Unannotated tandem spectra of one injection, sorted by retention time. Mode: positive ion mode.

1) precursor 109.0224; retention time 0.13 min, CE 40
72.9372;52 74.9978;32 77.9988;41 86.0065;105 87.0040;999 90.9477;37 96.0095;216

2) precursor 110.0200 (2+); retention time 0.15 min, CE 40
56.9651;101 60.0448;32 67.5101;39 72.9370;44 76.5151;206 77.9987;39 85.5206;149 87.0040;999 87.5058;55 88.0043;55 88.0232;59 90.9476;33 96.0094;270 97.0095;96 113.9634;252 131.9740;230

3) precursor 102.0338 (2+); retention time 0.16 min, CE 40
55.0546;141 56.9651;999 58.5047;69 59.0494;51 60.0447;174 67.5100;478 70.0126;41 74.9753;31 76.5152;476 79.0179;270 83.0492;62 84.9598;33 85.5204;53 88.0233;318

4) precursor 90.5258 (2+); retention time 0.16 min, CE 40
56.9651;999 58.5048;76 67.5100;407 76.5152;568 79.0179;71 85.5205;167 88.0231;128

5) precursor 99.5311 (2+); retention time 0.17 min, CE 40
56.9651;881 57.0451;49 60.0448;157 67.5101;310 71.0491;42 72.0445;54 74.9754;44 76.5151;999 77.0127;44 79.0177;117 81.0698;82 85.5204;794 87.0041;270 88.0043;57 88.0232;215 94.5260;47 96.0091;59 97.0097;96 97.0282;55 113.9636;133 115.9638;59 131.9740;85

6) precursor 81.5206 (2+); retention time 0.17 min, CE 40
53.0389;31 56.9651;999 58.5049;68 59.5215;55 60.9579;62 67.5100;511 68.5265;51 71.0293;112 76.5152;504 79.0543;90 85.5206;50

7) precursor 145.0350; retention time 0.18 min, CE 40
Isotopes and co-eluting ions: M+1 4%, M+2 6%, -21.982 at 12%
56.9651;178 78.9970;33 84.9597;999 85.9634;33 97.0077;152 102.9704;278 120.9808;154 121.9661;50 122.0192;577

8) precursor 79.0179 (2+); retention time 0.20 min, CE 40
56.9651;999 58.5048;44 60.0447;39 67.5100;314 76.5152;480 85.5205;102

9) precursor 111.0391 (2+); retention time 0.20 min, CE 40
55.0183;52 55.0547;102 56.9651;608 58.5047;56 60.0448;167 67.0545;35 67.5100;258 76.5152;999 79.0179;216 83.0491;34 85.5206;667 87.0040;250 88.0043;146 88.0231;377 91.0542;31 93.0700;35 94.5257;44 96.0095;42 97.0095;141 97.0285;110 98.0073;32 113.9632;67 115.9643;43 131.9739;67

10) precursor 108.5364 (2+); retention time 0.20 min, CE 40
56.9651;513 60.0448;317 67.0544;221 67.5099;206 74.9756;77 76.5151;999 79.0543;34 80.0495;104 81.0446;42 81.0698;110 85.5204;737 86.0065;103 88.0228;179 90.9477;33 97.0091;42 97.0285;190 97.9912;31 106.0338;35 116.0016;123 134.0121;233 152.0229;38

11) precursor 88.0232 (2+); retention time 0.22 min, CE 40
56.9651;999 58.5048;38 60.0448;165 67.5100;289 70.0652;52 74.9754;42 76.5151;859 79.0179;34 85.5206;434 88.0232;69

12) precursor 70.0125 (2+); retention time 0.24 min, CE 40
53.0026;36 56.9651;999 67.1551;33 67.5100;301 68.0496;66 72.6062;31 74.1509;33 76.5153;527 83.5153;32 117.6188;37

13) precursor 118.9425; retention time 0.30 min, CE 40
58.0654;34 59.0733;48 60.0448;999 72.9372;36 90.9477;43

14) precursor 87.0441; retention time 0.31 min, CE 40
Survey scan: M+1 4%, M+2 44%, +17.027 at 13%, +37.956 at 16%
56.9651;999 60.0447;124 69.0336;34 71.0730;35 74.9754;39 79.0179;36 87.0440;234

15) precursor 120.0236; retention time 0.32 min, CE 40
56.9651;76 60.0447;999 61.0399;216 61.0480;40 78.9969;35 84.9597;313 97.0076;214 102.9702;93 120.0233;141

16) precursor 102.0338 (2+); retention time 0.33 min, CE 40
55.0546;205 56.9651;999 57.0338;40 57.0701;47 58.5048;47 59.0494;78 60.0448;374 60.9580;50 61.0398;41 67.5100;324 76.5152;449 78.5118;44 79.0179;214 83.0490;101 84.9597;453 85.0284;80 85.5205;91 88.0231;283 97.0285;34 120.9806;68

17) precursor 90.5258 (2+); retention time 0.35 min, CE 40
56.9651;999 58.5048;94 67.5100;463 76.5152;528 79.0179;104 85.5206;107 88.0231;100

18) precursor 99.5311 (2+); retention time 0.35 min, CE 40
56.9651;999 57.0450;30 58.5048;67 60.0448;143 67.5100;321 71.0492;40 72.0445;72 74.9756;48 76.5151;916 79.0180;157 85.5206;554 87.0041;49 88.0232;290 94.5260;49 97.0075;50 97.0283;54

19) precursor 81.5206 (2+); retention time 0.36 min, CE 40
53.0390;33 56.9651;999 58.5050;58 59.5213;36 60.9580;84 67.5100;358 69.5072;66 71.0291;82 76.5151;380 78.5121;62 79.0543;46 85.5206;69

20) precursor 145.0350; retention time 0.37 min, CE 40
56.9651;168 84.9597;999 97.0076;57 102.9704;258 116.9663;33 120.9806;149 122.0191;176 128.0197;31

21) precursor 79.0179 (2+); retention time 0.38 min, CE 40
56.9651;999 58.5049;40 67.5100;323 76.5151;493 85.5204;102

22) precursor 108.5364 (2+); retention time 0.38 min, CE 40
56.9651;549 60.0446;238 67.0544;173 67.5101;182 71.9293;34 76.5151;999 77.0127;42 79.0177;101 80.0495;88 81.0335;35 81.0698;115 85.5204;814 88.0232;196 90.9033;45 90.9477;35 97.0285;208 106.0341;79 116.0016;110 125.9609;40 134.0121;217 152.0231;41

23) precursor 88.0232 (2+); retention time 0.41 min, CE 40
56.9651;999 58.5048;57 60.0447;122 67.5100;319 70.0651;31 74.9756;35 76.5152;759 79.0179;39 85.5205;362 88.0233;65

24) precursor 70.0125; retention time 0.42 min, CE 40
53.0025;39 56.9651;999 67.5100;415

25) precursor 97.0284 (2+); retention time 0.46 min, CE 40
53.9922;33 55.0546;67 56.0497;91 56.9651;999 60.0448;265 67.5100;188 68.0496;32 69.0336;130 69.0448;92 70.0286;65 70.0401;65 72.9372;32 74.9753;39 76.5151;967 78.9970;100 79.0177;69 79.0543;78 80.0129;108 83.5231;83 85.5206;678 88.0234;91 94.5256;36 97.0286;382 116.0018;76 134.0126;85

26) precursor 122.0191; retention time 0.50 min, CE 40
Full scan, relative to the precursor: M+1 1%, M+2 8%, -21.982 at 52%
56.9652;304 60.9867;27 61.0399;117 67.0543;27 78.9970;93 79.0177;27 79.0540;29 84.9598;840 88.0232;69 95.0489;79 97.0077;423 99.0032;71 102.9705;257 105.0032;65 122.0192;999

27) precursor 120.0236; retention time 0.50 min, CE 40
56.9426;33 56.9651;151 60.0446;999 61.0398;325 72.9370;44 78.9971;54 84.9597;646 90.9478;54 97.0077;331 102.9702;173 120.0234;259

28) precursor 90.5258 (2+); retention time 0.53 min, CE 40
56.9651;999 58.5048;68 67.5100;427 76.5151;568 79.0179;75 85.5206;129 88.0232;108

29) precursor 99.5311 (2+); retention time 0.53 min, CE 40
56.9651;999 58.5048;59 60.0448;107 67.5101;427 71.0492;42 72.0445;75 74.9752;38 76.5151;935 79.0178;182 85.5204;518 88.0232;311 94.5254;39 97.0074;69 97.0285;39

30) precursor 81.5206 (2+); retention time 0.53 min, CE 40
53.0390;35 56.9651;999 58.5049;47 60.9580;105 67.5100;463 69.5071;60 71.0291;54 76.5151;516 78.5120;84 79.0543;47 85.5206;77

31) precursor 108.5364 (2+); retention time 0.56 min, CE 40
56.9651;687 60.0448;268 67.0546;193 67.5099;190 71.9295;50 72.9370;125 74.9754;37 76.5151;999 79.0181;58 79.0543;32 80.0496;62 81.0337;54 81.0449;39 81.0701;104 85.5206;877 86.0179;33 88.0231;247 90.9032;56 90.9477;58 94.5257;47 97.0081;32 97.0285;199 116.0017;105 125.9610;112 134.0125;192 152.0231;32

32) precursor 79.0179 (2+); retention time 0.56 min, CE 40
56.9651;999 58.5049;56 67.5100;378 76.5151;448 85.5204;67

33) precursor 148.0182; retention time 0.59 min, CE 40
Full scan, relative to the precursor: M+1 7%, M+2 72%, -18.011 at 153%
56.9651;115 60.9580;38 71.9294;42 72.0808;37 73.0842;34 78.9970;40 84.9597;999 88.9527;177 97.0077;353 102.9704;229 106.9631;45 107.0004;48 107.9508;34 120.0234;60 120.0322;69 120.9807;120 124.9738;31 125.9607;75 129.0204;33 130.0171;47 130.0280;32 138.0337;37 138.0429;40 148.0183;97

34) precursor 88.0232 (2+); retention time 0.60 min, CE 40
56.9651;999 58.5049;55 60.0448;69 67.5100;334 74.9753;30 76.5151;615 79.0180;53 85.5204;297 88.0232;88

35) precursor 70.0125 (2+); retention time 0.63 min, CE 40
56.9651;999 58.5048;47 64.1515;34 67.5100;342 76.5150;463 85.5207;45 104.4647;33 104.5467;36 115.9121;31 116.9735;38

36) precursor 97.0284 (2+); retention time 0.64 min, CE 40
56.0497;94 56.9652;999 57.0788;52 60.0447;184 67.5100;250 68.0496;55 69.0337;85 69.1404;47 70.0401;47 74.5173;48 76.4938;43 76.5152;799 80.0130;55 83.5228;111 85.5205;812 88.0233;75 97.0285;232 116.0016;53 142.8223;44

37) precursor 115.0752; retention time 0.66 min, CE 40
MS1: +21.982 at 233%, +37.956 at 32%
64.1375;131 69.0702;173 69.1517;127 70.0653;999 72.2292;133 73.3761;133 86.3021;130

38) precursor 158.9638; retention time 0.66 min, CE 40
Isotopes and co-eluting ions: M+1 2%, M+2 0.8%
90.9766;999

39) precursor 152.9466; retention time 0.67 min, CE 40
58.4527;867 64.1532;792 75.3140;855 79.4891;882 87.1547;795 94.5927;999 100.5019;801 105.0909;845 108.2339;834 115.8117;829 115.9027;767 135.2603;758 135.8051;979 151.0045;835

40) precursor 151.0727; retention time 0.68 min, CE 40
62.9820;33 82.9450;999

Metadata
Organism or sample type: Canis lupus familiaris
Mass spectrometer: Thermo Q Exactive Orbitrap
Run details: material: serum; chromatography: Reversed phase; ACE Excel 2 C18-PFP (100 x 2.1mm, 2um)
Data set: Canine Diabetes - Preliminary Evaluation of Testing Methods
